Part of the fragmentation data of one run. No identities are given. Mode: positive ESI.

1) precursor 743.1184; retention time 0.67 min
(105.0710, 1201), (122.0950, 463), (622.0291, 10000), (623.0324, 1910)

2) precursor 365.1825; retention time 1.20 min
(103.0554, 529), (120.0796, 10000), (121.0809, 1154), (137.0714, 490), (140.9915, 470), (172.1111, 1106), (177.1014, 1654), (179.0339, 480), (215.1377, 514), (229.1622, 558), (232.9722, 626), (237.1288, 529), (263.9361, 466), (280.9872, 480)

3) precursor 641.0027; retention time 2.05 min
(85.0577, 7573), (133.0586, 6187), (199.1020, 6646), (229.9989, 6069), (319.1518, 7168), (356.9578, 6069), (519.0130, 4739), (526.2476, 10000), (529.9392, 4683), (533.2358, 5088), (582.7367, 4856), (602.0217, 8384), (603.0249, 5723)

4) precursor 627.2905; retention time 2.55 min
(147.0768, 737), (177.0322, 817), (207.0935, 704), (387.1437, 671), (390.1866, 704), (411.2278, 717), (416.9709, 743), (425.6819, 1155), (480.0205, 777), (541.0120, 1056), (542.0012, 1614), (560.0170, 830), (624.0333, 10000), (625.0397, 2617)

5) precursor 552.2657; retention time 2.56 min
(102.0784, 884), (121.0909, 1102), (159.0760, 986), (171.1144, 3203), (199.1087, 10000), (200.1118, 1083), (203.1013, 1864), (207.1173, 3337), (221.1115, 4932), (235.1081, 2671), (282.1447, 2805), (300.1551, 852), (318.1667, 7476), (319.1817, 2223)

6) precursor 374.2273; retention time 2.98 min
(120.0817, 970), (143.1199, 1521), (144.0819, 1366), (146.0596, 2639), (147.0653, 865), (159.0923, 2595), (160.0942, 540), (170.1212, 550), (187.1242, 697), (188.0704, 10000), (205.0955, 1047), (215.1397, 2032), (223.1170, 540), (242.1474, 497)

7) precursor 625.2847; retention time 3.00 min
(455.9862, 414), (477.9902, 494), (540.0069, 1316), (541.0076, 479), (558.0155, 511), (622.0291, 10000), (623.0338, 3374)

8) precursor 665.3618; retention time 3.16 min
(120.0809, 2312), (124.0748, 585), (153.0620, 764), (175.1176, 1608), (189.0921, 576), (213.0868, 1888), (231.0922, 695), (249.1175, 634), (331.1367, 760), (360.1539, 1016), (378.1632, 1041), (454.1878, 589), (622.0280, 2786), (665.3608, 10000)

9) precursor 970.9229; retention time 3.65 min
(229.0822, 3035), (245.0772, 3506), (330.1320, 1509), (358.1246, 10000), (359.1292, 2249), (440.2550, 1503), (442.2658, 1395), (457.1900, 8311), (458.2099, 1788), (686.2939, 2224), (781.3825, 2397), (782.3645, 1682), (930.3045, 2529), (970.9216, 3162)

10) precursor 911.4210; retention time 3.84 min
(229.0814, 3818), (245.0762, 6577), (358.1240, 10000), (359.1300, 1279), (429.1944, 1054), (438.1834, 1434), (457.1921, 6562), (458.1981, 1090), (668.2864, 1964), (686.2993, 1169), (696.2803, 1183), (781.3743, 1831), (782.3755, 1906), (811.3115, 2137)

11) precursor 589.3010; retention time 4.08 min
(343.1654, 10000), (344.1707, 4050), (345.1780, 792), (466.2326, 1157), (467.2458, 1137), (589.2968, 831)

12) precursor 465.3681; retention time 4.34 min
(140.1085, 758), (293.2287, 875), (319.2423, 1083), (337.2543, 930), (394.3089, 10000), (395.3121, 2996), (411.3390, 2957), (412.3225, 3618), (413.3202, 1825), (429.3451, 2333), (430.3377, 1788), (447.3581, 2480), (448.3443, 1550), (465.3678, 5718)

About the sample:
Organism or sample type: Mus musculus
MS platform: impact
Study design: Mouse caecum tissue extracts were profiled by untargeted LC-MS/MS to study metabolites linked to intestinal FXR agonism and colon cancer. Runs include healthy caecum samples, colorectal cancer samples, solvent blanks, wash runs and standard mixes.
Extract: methanol-water (1:1)
Material: caecum tissue
Method: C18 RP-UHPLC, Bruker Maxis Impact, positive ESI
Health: healthy
Dataset: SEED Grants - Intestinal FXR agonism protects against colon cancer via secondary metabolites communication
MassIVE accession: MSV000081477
